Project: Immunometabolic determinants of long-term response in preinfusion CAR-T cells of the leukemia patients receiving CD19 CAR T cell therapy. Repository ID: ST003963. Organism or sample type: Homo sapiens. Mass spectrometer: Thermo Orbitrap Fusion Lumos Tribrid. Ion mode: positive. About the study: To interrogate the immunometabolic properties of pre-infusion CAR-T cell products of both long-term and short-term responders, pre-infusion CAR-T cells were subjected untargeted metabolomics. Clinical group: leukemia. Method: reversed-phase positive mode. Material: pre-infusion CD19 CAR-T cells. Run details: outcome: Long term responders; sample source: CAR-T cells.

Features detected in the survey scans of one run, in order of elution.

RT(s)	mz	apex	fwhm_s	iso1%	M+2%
55	462.862	1.2e6	3	-	-
55	193.084	8.7e5	6	-	-
56	1105.772	1.4e6	3	-	-
56	1037.786	1.3e6	2	-	-
56	541.121	1.1e6	6	-	-
56	258.899	1.4e6	3	-	-
56	598.839	1.3e6	3	-	-
56	154.048	1.2e6	7	-	-
56	281.191	1.1e6	5	-	-
56	179.068	8.2e5	6	-	-
57	167.068	8.6e5	8	-	-
57	202.089	8.2e5	5	-	-
57	306.871	1.2e6	3	-	-
58	460.988	1.5e6	2	-	-
58	148.004	1.2e6	2	-	-
58	124.937	8.5e5	3	-	-
58	366.826	7.4e5	2	-	-
58	602.703	7.0e5	2	-	-
59	460.762	1.5e6	2	-	-
59	138.906	1.1e6	2	-	-
59	120.966	9.2e5	5	-	-
59	358.821	8.6e5	2	-	-
59	300.863	7.0e5	2	-	-
59	462.806	1.1e6	3	-	-
59	520.765	6.9e5	2	-	-
59	322.863	6.8e5	3	-	-
59	289.945	6.1e5	3	-	-
59	464.804	3.8e5	2	-	-
60	278.881	1.2e6	5	-	-
60	126.022	1.1e6	3	-	-
60	524.806	1.1e6	3	-	-
60	582.765	6.6e5	2	-	-
60	409.903	4.0e5	3	-	-
60	323.012	2.1e5	3	-	-
60	445.973	2.0e5	5	-	-
60	398.840	8.5e5	6	-	-
60	764.724	6.7e5	4	-	-
60	244.896	5.9e5	4	-	-
60	311.983	5.2e5	2	-	-
60	982.659	4.7e5	2	-	-
60	143.988	4.6e5	3	-	-
60	326.014	4.5e5	3	-	-
60	884.683	4.0e5	2	-	-
60	214.006	3.2e5	2	-	-
60	151.075	2.6e5	148	-	-
60	200.173	2.0e5	30	-	-
60	540.780	1.9e5	3	-	-
61	170.042	1.5e6	3	-	-
61	600.802	1.4e6	5	-	-
61	192.024	1.1e6	3	-	-
61	113.034	9.1e5	5	-	-
61	862.701	8.9e5	2	-	-
61	280.092	8.2e5	4	-	-
61	240.925	6.9e5	8	-	-
61	209.073	5.8e5	3	-	-
61	132.065	5.3e5	184	-	-
61	720.760	5.2e5	5	-	-
61	518.799	5.1e5	3	-	-
61	360.884	4.7e5	6	-	-
61	197.154	4.3e5	126	-	-
61	698.778	4.1e5	5	-	-
61	638.757	3.8e5	5	-	-
61	181.159	3.7e5	94	-	-
61	840.718	3.6e5	3	-	-
61	758.716	3.5e5	3	-	-
61	400.051	2.8e5	2	-	-
61	938.695	2.6e5	6	-	-
61	152.032	2.6e5	2	-	-
61	616.775	2.2e5	4	-	-
61	290.001	2.2e5	2	-	-
61	120.065	2.1e5	3	-	-
61	297.159	1.3e6	3	-	-
61	461.041	4.3e5	5	-	-
61	818.737	3.7e5	4	-	-
61	980.894	3.5e5	3	-	-
61	155.070	3.5e5	34	-	-
61	137.096	2.8e5	31	-	-
61	129.091	2.6e5	33	-	-
61	916.714	2.4e5	3	-	-
61	1002.876	2.3e5	4	-	-
61	221.042	2.3e5	5	-	-
61	496.817	2.2e5	3	-	-
61	338.902	2.0e5	5	-	-
61	185.117	1.9e5	17	-	-
61	253.008	1.8e5	8	-	-
61	796.755	1.7e5	6	-	-
61	283.019	1.6e5	7	-	-
61	444.986	1.6e5	3	-	-
62	762.958	9.7e5	5	-	-
62	506.172	6.3e5	3	-	-
62	325.027	6.2e5	3	-	-
62	183.086	6.0e5	4	-	-
62	165.076	5.8e5	4	-	-
62	196.961	5.7e5	4	-	-
62	115.050	5.5e5	31	-	-
62	882.917	5.4e5	4	-	-
62	419.056	5.1e5	5	-	-
62	860.935	4.1e5	4	-	-
62	129.055	4.1e5	8	-	-
62	111.044	3.6e5	31	-	-
62	147.065	3.3e5	5	-	-
62	458.861	3.2e5	6	-	-
62	658.974	2.7e5	4	-	-
62	135.044	2.7e5	30	-	-
62	578.820	2.7e5	6	-	-
62	117.066	2.4e5	3	-	-
62	321.228	2.3e5	39	-	-
62	838.954	2.2e5	2	-	-
62	517.033	2.1e5	3	-	-
62	1056.888	2.1e5	2	-	-
62	109.065	2.0e5	158	-	-
62	778.932	2.0e5	4	-	-
62	718.995	1.9e5	2	-	-
62	149.133	1.8e5	35	-	-
62	102.055	1.8e5	13	-	-
62	201.070	1.7e5	10	-	-
62	341.108	1.7e5	4	-	-
62	155.143	1.6e5	30	-	-
62	195.102	1.6e5	18	-	-
63	179.055	1.4e6	4	-	-
63	376.145	1.3e6	4	12	-
63	133.049	1.0e6	4	-	-
63	183.053	9.4e5	4	-	-
63	115.039	7.0e5	5	-	-
63	621.018	7.0e5	4	-	-
63	125.023	6.0e5	4	-	-
63	417.172	5.5e5	3	-	-
63	761.193	3.9e5	3	-	-
63	539.015	3.9e5	4	-	-
63	783.175	3.4e5	2	-	-
63	157.122	3.1e5	30	-	-
63	176.139	3.0e5	5	-	-
63	958.912	2.9e5	4	-	-
63	112.039	2.8e5	33	-	-
63	740.976	2.6e5	4	-	-
63	197.066	2.4e5	4	-	-
63	903.132	2.3e5	2	-	-
63	139.039	2.0e5	37	-	-
63	341.052	1.6e5	28	-	-
63	139.112	4.3e5	180	-	-
63	162.076	3.9e5	4	-	-
63	113.023	3.6e5	59	-	-
63	154.063	3.2e5	4	-	-
63	404.176	2.3e5	2	-	-
63	270.242	1.9e5	18	-	-
63	155.045	1.8e5	31	-	-
63	676.797	1.7e5	5	-	-
64	447.068	1.0e6	4	13	-
64	141.066	9.2e5	216	-	-
64	324.059	6.2e5	4	-	-
64	346.041	5.1e5	4	-	-
64	171.138	4.4e5	96	-	-
64	127.075	3.7e5	8	-	-
64	185.154	3.3e5	97	-	-
64	151.112	2.4e5	53	-	-
64	469.050	2.0e5	3	-	-
64	113.096	1.9e5	30	-	-
64	168.065	1.7e5	101	-	-
64	368.023	1.7e5	2	-	-
64	212.116	1.6e5	2	-	-
64	113.034	8.8e5	5	-	-
64	113.060	4.2e5	182	-	-
64	135.117	3.9e5	91	-	-
64	183.102	2.4e5	158	-	-
64	179.143	1.7e5	16	-	-
64	209.117	1.7e5	40	-	-
64	121.084	1.6e5	19	-	-
65	167.048	7.4e5	3	-	-
65	143.107	2.8e5	113	-	-
65	135.080	2.3e5	32	-	-
65	242.202	2.3e5	40	-	-
65	189.031	1.7e5	2	-	-
66	137.132	1.1e6	17	-	-
66	129.066	7.8e5	20	-	-
66	125.036	6.0e5	16	-	-
66	489.114	5.9e5	4	16	-
66	363.090	4.1e5	5	-	-
66	137.059	3.8e5	184	-	-
66	141.091	3.6e5	167	-	-
66	169.086	3.5e5	133	-	-
66	169.122	3.3e5	33	-	-
66	163.148	3.0e5	90	-	-
66	181.122	2.6e5	129	-	-
66	171.101	2.3e5	30	-	-
66	347.094	2.2e5	4	-	-
66	167.143	2.0e5	42	-	-
66	133.101	1.7e5	37	-	-
66	199.169	1.4e6	165	-	-
66	149.045	1.4e6	180	-	-
66	167.055	9.8e5	180	-	-
66	130.050	9.4e5	3	-	-
66	124.039	7.6e5	20	-	-
66	365.106	6.2e5	5	-	-
66	139.075	5.6e5	141	-	-
66	195.138	4.6e5	31	-	-
66	153.091	4.4e5	31	-	-
66	115.075	3.7e5	31	-	-
66	125.060	3.7e5	31	-	-
66	107.085	3.1e5	184	-	-
66	157.086	2.6e5	33	-	-
66	145.061	2.2e5	34	-	-
66	149.060	2.1e5	29	-	-
66	211.133	2.0e5	31	-	-
66	140.070	1.9e5	12	-	-
66	577.126	1.9e5	16	-	-
66	114.066	1.9e5	22	-	-
66	165.127	1.7e5	18	-	-
66	511.097	1.7e5	4	-	-
67	131.052	5.1e5	56	-	-
67	138.055	3.6e5	9	-	-
67	131.081	3.2e5	14	-	-
67	157.061	3.0e5	31	-	-
67	786.705	1.7e5	2	-	-
67	108.044	1.6e5	46	-	-
67	113.107	6.0e5	12	-	-
67	462.807	2.0e5	6	-	-
67	884.681	1.9e5	5	-	-
68	146.118	6.5e5	4	-	-
68	188.103	4.2e5	3	-	-
68	224.068	3.3e5	13	-	-
68	203.150	3.2e5	3	-	-
68	185.015	2.5e5	3	-	-
68	137.071	1.9e5	22	-	-
68	1054.341	1.7e5	4	-	-
69	611.026	3.3e5	5	-	-
69	183.174	3.0e5	138	-	-
69	111.080	3.0e5	165	-	-
69	183.138	2.2e5	30	-	-
69	252.919	1.6e5	7	-	-
70	371.124	3.3e5	20	-	-
70	141.055	2.9e5	183	-	-
70	127.112	2.3e5	151	-	-
70	215.912	2.1e5	21	-	-
70	121.065	2.0e5	33	-	-
70	201.986	1.8e5	21	-	-
70	427.095	1.7e5	4	-	-
70	393.083	8.3e5	15	34	-
70	527.158	3.7e5	5	-	-
70	589.044	3.0e5	6	-	-
70	193.930	2.9e5	20	-	-
70	228.022	1.6e5	11	-	-
71	335.095	4.2e5	5	-	-
71	405.009	3.0e5	13	-	-
71	243.119	2.1e5	6	-	-
71	264.097	2.0e5	6	-	-
71	196.933	1.9e5	8	-	-
71	154.942	1.9e5	21	-	-
71	135.945	7.2e5	15	-	-
71	121.101	2.7e5	182	-	-
71	143.070	2.6e5	30	-	-
71	161.092	2.5e5	6	-	-
71	178.071	2.5e5	4	-	-
72	130.050	8.0e5	9	-	-
72	145.068	5.8e5	33	-	-
72	172.952	3.4e5	22	-	-
72	332.096	2.1e5	10	-	-
73	127.039	1.2e6	15	-	-
73	368.023	1.0e6	4	19	-
73	114.055	6.9e5	72	11	-
73	487.982	5.0e5	3	-	-
73	139.050	4.6e5	25	-	-
73	127.075	4.2e5	90	-	-
73	125.096	3.3e5	179	-	-
73	257.193	2.1e5	21	-	-
73	466.000	2.1e5	3	-	-
73	213.149	2.1e5	19	-	-
73	607.941	1.9e5	4	-	-
73	113.034	8.7e5	10	-	-
73	113.964	6.7e5	16	-	-
73	605.023	4.5e5	5	-	-
73	647.112	2.5e5	2	-	-
73	669.093	2.3e5	2	-	-
73	310.114	2.0e5	13	-	-
73	155.054	1.8e5	3	-	-
74	325.113	1.4e6	3	11	-
74	707.222	1.2e6	2	-	-
74	423.064	9.8e5	3	21	32
74	343.124	8.5e5	3	-	-
74	145.050	8.3e5	17	-	-
74	666.176	7.9e5	2	36	-
74	603.205	6.6e5	2	-	-
74	495.020	5.8e5	3	-	-
74	139.982	5.8e5	9	-	-
74	827.180	5.7e5	3	31	-
74	427.076	5.6e5	3	-	-
74	388.181	5.4e5	2	-	-
74	275.993	5.1e5	3	-	-
74	688.157	4.8e5	2	-	-
74	710.139	4.8e5	2	-	-
74	479.047	4.3e5	3	-	-
74	144.102	3.9e5	3	-	-
74	289.092	3.9e5	3	-	-
74	198.087	3.4e5	3	-	-
74	765.181	3.4e5	2	-	-
74	342.140	3.2e5	3	-	-
74	431.072	2.6e5	3	-	-
74	163.060	2.5e5	5	-	-
74	191.039	2.5e5	3	-	-
74	387.040	2.5e5	3	-	-
74	198.097	2.0e5	3	-	-
74	180.087	2.0e5	3	-	-
74	367.082	2.0e5	2	-	-
74	610.184	1.8e5	25	-	-
74	463.070	1.8e5	2	-	-
74	371.066	1.7e5	12	-	-
74	138.066	1.6e5	27	-	-
74	261.037	6.6e5	3	-	-
74	123.117	3.9e5	17	-	-
74	200.044	3.5e5	3	-	-
74	433.020	3.0e5	4	-	-
74	947.138	2.4e5	2	-	-
74	109.028	2.2e5	5	-	-
74	396.034	2.0e5	3	-	-
74	140.070	1.9e5	13	-	-
74	501.039	1.9e5	3	-	-
74	150.045	1.6e5	13	-	-
75	246.233	4.4e5	36	-	-
75	155.107	3.6e5	112	-	-
75	175.108	2.6e5	3	-	-
75	274.092	2.4e5	4	-	-
75	138.055	4.5e5	26	-	-
75	151.024	3.6e5	137	-	-
75	204.087	2.2e5	14	-	-
76	630.071	1.4e6	6	20	-
76	608.089	1.1e6	6	23	-
76	652.053	9.0e5	6	20	-
76	426.991	5.3e5	5	-	-
77	549.972	4.3e5	3	-	-
77	159.969	7.2e5	12	-	-
78	143.997	4.0e5	5	-	-
78	176.972	3.8e5	6	-	-
78	674.034	2.6e5	6	-	-
78	186.076	2.1e5	12	-	-
78	661.001	1.7e5	6	-	-
78	259.245	2.6e5	5	-	-
79	137.132	9.7e5	8	-	-
79	149.961	2.3e5	10	-	-
79	604.043	4.7e5	6	21	-
79	172.977	3.3e5	10	-	-
81	124.039	6.4e5	3	-	-
81	115.087	5.6e5	31	-	-
81	125.036	5.3e5	9	-	-
81	156.066	2.1e5	96	-	-
81	122.060	2.1e5	180	-	-
81	178.285	4.9e5	3	-	-
81	130.982	3.2e5	11	-	-
81	160.060	1.7e5	110	-	-
82	157.011	6.9e5	5	-	-
82	178.993	2.6e5	4	-	-
82	219.098	2.3e5	3	-	-
82	153.998	2.4e5	11	-	-
83	136.953	2.6e5	21	-	-
84	141.959	1.4e6	18	-	-
85	113.034	8.2e5	5	-	-
85	126.055	5.9e5	31	-	-
85	249.108	6.4e5	3	-	-
85	109.101	4.9e5	144	-	-
85	226.043	2.8e5	30	-	-
86	130.050	7.4e5	3	-	-
86	134.987	1.8e5	21	-	-
86	158.977	1.7e5	12	-	-
86	369.007	1.0e6	6	-	-
86	113.107	6.8e5	17	-	-
86	466.984	4.8e5	4	-	-
86	174.039	2.7e5	5	-	-
86	445.002	2.4e5	5	-	-
86	488.966	2.3e5	6	-	-
86	363.000	1.8e5	3	-	-
86	715.024	1.6e5	3	-	-
87	693.043	6.7e5	3	17	-
87	163.940	5.0e5	26	-	-
87	423.960	3.3e5	4	-	-
87	381.001	3.0e5	4	-	-
87	128.019	2.7e5	24	-	-
87	460.967	2.5e5	3	-	-
87	126.136	2.2e5	16	-	-
87	378.962	2.2e5	3	-	-
87	213.016	2.2e5	3	-	-
87	476.939	2.0e5	3	-	-
87	687.028	1.8e5	2	-	-
87	227.066	1.8e5	5	-	-
87	141.959	1.4e6	9	-	-
87	113.034	8.5e5	2	-	-
87	118.943	6.5e5	26	-	-
87	185.190	3.1e5	30	-	-
87	140.071	1.8e5	9	-	-
87	184.986	1.8e5	13	-	-
87	404.981	1.6e5	2	-	-
88	277.103	1.2e6	3	-	-
88	124.039	6.5e5	12	-	-
88	107.950	2.6e5	27	-	-
89	110.060	2.3e5	129	-	-
89	285.027	1.6e5	20	-	-
89	112.050	5.9e5	4	-	-
89	244.093	3.4e5	3	-	-
89	266.075	3.0e5	2	-	-
89	167.089	2.7e5	6	-	-
89	256.104	2.3e5	3	-	-
90	170.100	7.5e5	4	-	-
90	209.081	3.3e5	5	-	-
